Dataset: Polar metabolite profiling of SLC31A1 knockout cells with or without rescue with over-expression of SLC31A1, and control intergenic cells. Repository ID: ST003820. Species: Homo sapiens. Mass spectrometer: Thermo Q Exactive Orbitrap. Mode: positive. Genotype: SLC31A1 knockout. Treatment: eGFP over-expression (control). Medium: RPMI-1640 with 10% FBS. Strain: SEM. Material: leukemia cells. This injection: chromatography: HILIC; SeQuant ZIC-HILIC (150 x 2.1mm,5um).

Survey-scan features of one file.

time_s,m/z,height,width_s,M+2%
13,102.066,3.1e6,9,-
13,87.092,3.0e6,16,-
13,193.108,3.0e6,9,-
13,181.108,2.8e6,9,-
13,169.108,2.8e6,9,-
13,145.097,2.6e6,9,-
13,131.081,2.5e6,9,-
13,168.113,2.4e6,9,-
13,116.082,2.3e6,9,-
13,130.097,2.3e6,10,-
13,141.077,2.3e6,9,-
13,114.066,2.2e6,9,-
13,144.113,2.1e6,9,-
13,142.097,2.1e6,12,-
13,89.071,2.0e6,9,-
13,197.103,2.0e6,9,-
13,220.119,2.0e6,9,-
13,194.104,2.0e6,9,-
13,158.092,1.9e6,9,-
13,87.055,1.9e6,12,-
13,206.104,1.8e6,9,-
13,208.119,1.7e6,9,-
13,205.108,1.6e6,9,-
13,142.061,1.5e6,9,-
13,184.108,1.5e6,9,-
13,209.103,1.5e6,9,-
13,153.077,1.5e6,10,-
13,168.077,1.4e6,9,-
13,182.092,1.4e6,9,-
13,183.088,1.4e6,9,-
13,195.088,1.4e6,9,-
13,172.108,1.4e6,6,-
13,183.124,1.4e6,9,-
13,75.055,1.4e6,9,-
13,211.119,1.3e6,9,-
13,99.092,1.3e6,13,-
13,143.082,1.3e6,10,-
13,141.066,1.3e6,9,-
13,195.124,1.2e6,9,-
13,232.119,1.2e6,10,-
13,185.103,1.1e6,9,-
13,74.079,1.1e6,9,-
13,156.113,1.0e6,9,-
13,103.050,1.0e6,9,-
13,217.120,1.0e6,9,-
13,234.135,9.8e5,9,-
13,171.088,9.8e5,9,-
13,222.135,9.7e5,9,-
13,223.119,9.6e5,9,-
13,219.124,9.3e5,6,-
13,182.104,9.1e5,9,-
13,146.092,9.0e5,9,-
13,236.114,8.7e5,9,-
13,224.114,8.2e5,9,-
13,250.130,8.0e5,7,-
13,124.051,8.0e5,9,-
13,155.081,7.9e5,9,-
13,199.119,7.9e5,9,-
13,259.130,7.8e5,9,-
13,100.087,7.6e5,10,-
13,180.088,7.6e5,9,-
13,127.050,7.5e5,9,-
13,221.103,7.5e5,9,-
13,196.108,7.5e5,9,-
13,238.130,7.4e5,9,-
13,186.087,7.3e5,9,-
13,233.115,7.2e5,9,-
13,247.130,7.1e5,9,-
13,174.087,7.1e5,10,-
13,99.067,7.0e5,9,-
13,198.099,6.9e5,9,-
13,212.114,6.7e5,9,-
13,245.115,6.5e5,7,-
13,157.097,6.5e5,9,-
13,173.103,6.4e5,9,-
13,227.114,6.4e5,10,-
13,222.099,6.4e5,9,-
13,225.135,6.2e5,9,-
13,169.072,6.2e5,10,-
13,182.129,6.2e5,7,-
13,210.099,6.1e5,9,-
13,248.114,6.0e5,9,-
13,194.092,6.0e5,9,-
13,200.103,5.9e5,12,-
13,181.072,5.8e5,9,-
13,133.061,5.7e5,12,-
13,273.146,5.7e5,6,-
13,143.093,5.7e5,9,-
13,198.124,5.5e5,9,-
13,262.130,5.4e5,9,-
13,221.140,5.4e5,9,-
13,235.130,5.3e5,9,-
13,157.108,5.3e5,9,-
13,207.088,5.3e5,9,-
13,209.140,5.2e5,10,-
13,198.087,5.1e5,9,-
13,261.146,5.1e5,9,-
13,251.125,5.1e5,9,-
13,132.077,5.1e5,10,-
13,186.124,5.1e5,9,-
13,85.040,5.0e5,10,-
13,235.119,5.0e5,9,-
13,249.146,4.9e5,9,-
13,115.050,4.8e5,9,-
13,210.135,4.8e5,10,-
13,237.135,4.8e5,10,-
13,215.114,4.8e5,4,-
13,221.115,4.7e5,9,-
13,157.072,4.5e5,12,-
13,159.076,4.5e5,13,-
13,147.076,4.4e5,13,-
13,199.083,4.3e5,9,-
13,252.109,4.3e5,12,-
13,188.103,4.2e5,7,-
13,254.125,4.2e5,7,-
13,118.061,4.2e5,10,-
13,264.146,4.0e5,10,-
13,192.113,4.0e5,7,-
13,211.083,3.9e5,7,-
13,263.125,3.9e5,9,-
13,277.141,3.9e5,10,-
13,239.114,3.9e5,9,-
13,240.109,3.8e5,6,-
13,266.125,3.5e5,12,-
13,171.124,3.2e5,9,-
13,88.051,3.1e5,13,-
13,208.083,3.1e5,12,-
13,86.071,2.9e5,10,-
13,291.156,2.9e5,9,-
13,153.085,2.8e5,12,-
13,237.098,2.7e5,7,-
13,301.141,2.6e5,9,-
13,261.110,2.6e5,12,-
13,196.083,2.6e5,7,-
13,276.146,2.5e5,7,-
13,237.109,2.5e5,7,-
13,258.146,2.4e5,9,-
13,278.125,2.4e5,9,-
13,275.161,2.3e5,10,-
13,287.162,2.3e5,6,-
14,233.915,1.3e6,30,-
14,235.913,1.1e6,27,-
14,103.955,5.0e5,52,-
16,91.050,4.2e5,10,-
16,96.056,2.3e5,13,-
20,128.118,2.2e6,18,-
25,119.081,3.0e6,10,-
32,199.119,4.0e5,10,-
34,117.066,1.4e6,10,-
34,103.050,3.0e5,9,-
37,128.118,3.0e6,6,-
37,153.113,2.8e6,6,-
37,119.082,2.7e6,6,-
37,87.092,2.3e6,6,-
37,238.130,5.2e5,10,-
37,180.124,5.1e5,6,-
37,227.114,4.6e5,9,-
37,221.114,4.6e5,10,-
37,225.135,4.5e5,9,-
37,194.140,4.2e5,10,-
37,198.099,4.1e5,9,-
37,239.114,4.1e5,12,-
37,263.125,3.9e5,13,-
37,174.087,3.7e5,9,-
37,136.051,2.5e5,10,-
43,129.139,2.8e5,21,-
47,156.077,3.1e6,6,-
47,170.092,3.0e6,6,-
47,169.108,2.8e6,6,-
47,175.098,2.7e6,6,-
47,168.113,2.7e6,6,-
47,220.119,2.7e6,6,-
47,138.103,2.6e6,6,-
47,117.066,2.6e6,6,-
47,113.071,2.5e6,6,-
47,164.093,2.5e6,6,-
47,150.103,2.5e6,6,-
47,206.104,2.3e6,6,-
47,202.109,2.2e6,6,-
47,177.113,2.2e6,6,-
47,115.087,2.2e6,6,-
47,178.109,2.2e6,7,-
47,165.077,2.2e6,6,-
47,208.119,2.0e6,6,-
47,194.104,2.0e6,6,-
47,197.103,2.0e6,6,-
47,191.093,2.0e6,6,-
47,148.087,2.0e6,6,-
47,209.103,1.9e6,6,-
47,205.108,1.9e6,6,-
47,217.120,1.8e6,6,-
47,153.077,1.8e6,6,-
47,176.093,1.8e6,6,-
47,164.082,1.7e6,6,-
47,114.066,1.7e6,6,-
47,184.108,1.7e6,6,-
47,131.081,1.7e6,6,-
47,182.092,1.7e6,6,-
47,232.119,1.6e6,6,-
47,168.077,1.6e6,6,-
47,195.088,1.5e6,6,-
47,211.119,1.5e6,6,-
47,204.124,1.5e6,6,-
47,183.124,1.5e6,6,-
47,141.077,1.4e6,6,-
47,178.097,1.4e6,6,-
47,145.097,1.4e6,6,-
47,218.104,1.4e6,6,-
47,195.124,1.4e6,6,-
47,189.113,1.4e6,6,-
47,113.090,1.3e6,6,-
47,183.088,1.3e6,6,-
47,234.135,1.3e6,6,-
47,222.135,1.3e6,6,-
47,236.114,1.3e6,6,-
47,142.061,1.3e6,6,-
47,216.124,1.3e6,6,-
47,161.082,1.3e6,7,-
47,223.119,1.2e6,6,-
47,180.113,1.2e6,6,-
47,141.066,1.2e6,6,-
47,124.051,1.2e6,6,-
47,134.071,1.2e6,6,-
47,185.103,1.1e6,6,-
47,158.092,1.1e6,6,-
47,129.102,1.1e6,6,-
47,238.130,1.1e6,6,-
47,250.130,1.1e6,6,-
47,259.130,1.1e6,6,-
47,150.066,1.0e6,6,-
47,172.108,1.0e6,6,-
47,180.088,1.0e6,6,-
47,219.124,1.0e6,6,-
47,246.135,9.9e5,6,-
47,187.098,9.8e5,6,-
47,247.130,9.6e5,6,-
47,196.108,9.6e5,6,-
47,221.103,9.5e5,6,-
47,192.088,9.4e5,7,-
47,233.115,9.3e5,6,-
47,245.114,9.2e5,6,-
47,244.119,9.1e5,6,-
47,177.077,9.1e5,6,-
47,224.114,8.8e5,6,-
47,222.098,8.8e5,6,-
47,231.135,8.8e5,6,-
47,196.119,8.7e5,6,-
47,229.120,8.6e5,7,-
47,123.055,8.5e5,7,-
47,199.119,8.5e5,6,-
47,248.114,8.5e5,6,-
47,198.099,8.4e5,6,-
47,156.113,8.3e5,6,-
47,182.104,8.3e5,6,-
47,230.104,8.2e5,6,-
47,162.103,8.1e5,6,-
47,214.109,8.0e5,6,-
47,235.130,7.9e5,6,-
47,141.102,7.9e5,6,-
47,171.088,7.8e5,6,-
47,194.092,7.8e5,6,-
47,217.108,7.7e5,6,-
47,181.072,7.6e5,6,-
47,263.125,7.6e5,6,-
47,262.130,7.6e5,6,-
47,235.119,7.5e5,6,-
47,155.081,7.5e5,6,-
47,210.099,7.5e5,6,-
47,207.088,7.2e5,6,-
47,173.082,7.2e5,7,-
47,204.088,7.2e5,6,-
47,212.114,7.1e5,6,-
47,273.146,6.8e5,6,-
47,191.129,6.8e5,6,-
47,227.114,6.8e5,6,-
47,261.146,6.7e5,6,-
47,167.129,6.7e5,7,-
47,203.093,6.6e5,6,-
47,243.135,6.6e5,6,-
47,157.097,6.6e5,6,-
47,182.129,6.5e5,6,-
47,146.092,6.5e5,6,-
47,127.050,6.4e5,6,-
47,152.118,6.4e5,6,-
47,186.087,6.3e5,7,-
47,179.129,6.3e5,6,-
47,228.124,6.3e5,6,-
47,200.103,6.2e5,6,-
47,239.114,6.2e5,6,-
47,166.109,6.2e5,7,-
47,221.114,6.1e5,6,-
47,251.125,6.1e5,9,-
47,121.076,6.1e5,6,-
47,249.146,6.0e5,6,-
47,203.104,6.0e5,7,-
47,226.130,6.0e5,6,-
47,271.130,6.0e5,6,-
47,225.135,5.9e5,6,-
47,254.125,5.9e5,12,-
47,289.141,5.9e5,7,-
47,198.124,5.9e5,6,-
47,205.120,5.9e5,6,-
47,180.077,5.8e5,6,-
47,221.140,5.8e5,6,-
47,234.099,5.8e5,6,-
47,151.087,5.7e5,6,-
47,123.075,5.7e5,7,-
47,192.113,5.6e5,6,-
47,265.141,5.6e5,9,-
47,277.141,5.5e5,7,-
47,252.109,5.5e5,6,-
47,209.140,5.4e5,6,-
47,237.135,5.4e5,6,-
47,275.125,5.4e5,6,-
47,225.098,5.4e5,6,-
47,219.135,5.3e5,6,-
47,255.135,5.3e5,6,-
47,286.141,5.3e5,6,-
47,219.099,5.2e5,6,-
47,210.135,5.1e5,6,-
47,248.151,5.1e5,6,-
47,201.113,5.1e5,6,-
47,264.145,5.1e5,6,-
47,252.145,4.9e5,7,-
47,174.087,4.9e5,6,-
47,206.140,4.9e5,9,-
47,257.114,4.9e5,6,-
47,111.079,4.8e5,9,-
47,285.146,4.7e5,6,-
47,198.087,4.7e5,6,-
47,218.140,4.6e5,6,-
47,164.118,4.5e5,6,-
47,120.056,4.4e5,6,-
47,258.135,4.4e5,7,-
47,236.150,4.4e5,10,-
47,173.103,4.4e5,6,-
47,153.066,4.4e5,6,-
47,256.130,4.3e5,6,-
47,166.061,4.3e5,6,-
47,233.103,4.3e5,6,-
47,186.124,4.3e5,6,-
47,208.108,4.2e5,6,-
47,151.061,4.2e5,6,-
47,190.097,4.2e5,6,-
47,157.072,4.2e5,6,-
47,298.141,4.2e5,9,-
47,211.083,4.1e5,7,-
47,188.103,4.1e5,6,-
47,168.088,4.1e5,6,-
47,300.157,4.1e5,9,-
47,212.103,4.0e5,6,-
47,170.129,4.0e5,7,-
47,274.141,4.0e5,10,-
47,210.124,4.0e5,6,-
47,270.146,3.9e5,6,-
47,203.129,3.8e5,6,-
47,272.125,3.8e5,6,-
47,115.050,3.7e5,6,-
47,260.151,3.7e5,4,-
47,173.092,3.7e5,10,-
47,244.130,3.7e5,6,-
47,138.077,3.7e5,6,-
47,262.142,3.6e5,9,-
47,275.162,3.5e5,6,-
47,143.093,3.5e5,9,-
47,231.099,3.5e5,6,-
47,249.135,3.5e5,6,-
47,282.146,3.5e5,9,-
47,233.139,3.4e5,9,-
47,301.141,3.4e5,6,-
47,191.104,3.4e5,9,-
47,274.130,3.4e5,6,-
47,260.114,3.3e5,6,-
47,135.055,3.3e5,6,-
47,197.140,3.3e5,7,-
47,237.098,3.3e5,7,-
47,251.114,3.3e5,12,-
47,208.083,3.3e5,6,-
47,245.151,3.2e5,9,-
47,258.146,3.2e5,9,-
47,256.119,3.2e5,9,-
47,146.071,3.2e5,9,-
47,196.083,3.1e5,4,-
47,268.131,3.0e5,9,-
47,253.119,3.0e5,7,-
47,171.076,3.0e5,4,-
47,133.061,3.0e5,7,-
47,174.077,3.0e5,10,-
47,207.099,2.9e5,7,-
47,219.088,2.9e5,7,-
47,247.119,2.8e5,12,-
47,242.140,2.7e5,10,-
47,147.066,2.7e5,7,-
47,147.076,2.7e5,21,-
47,162.077,2.5e5,6,-
47,283.130,2.4e5,9,-
47,332.185,2.3e5,27,-
53,194.117,4.0e5,40,-
57,128.118,1.6e6,12,-
57,284.070,3.9e5,12,-
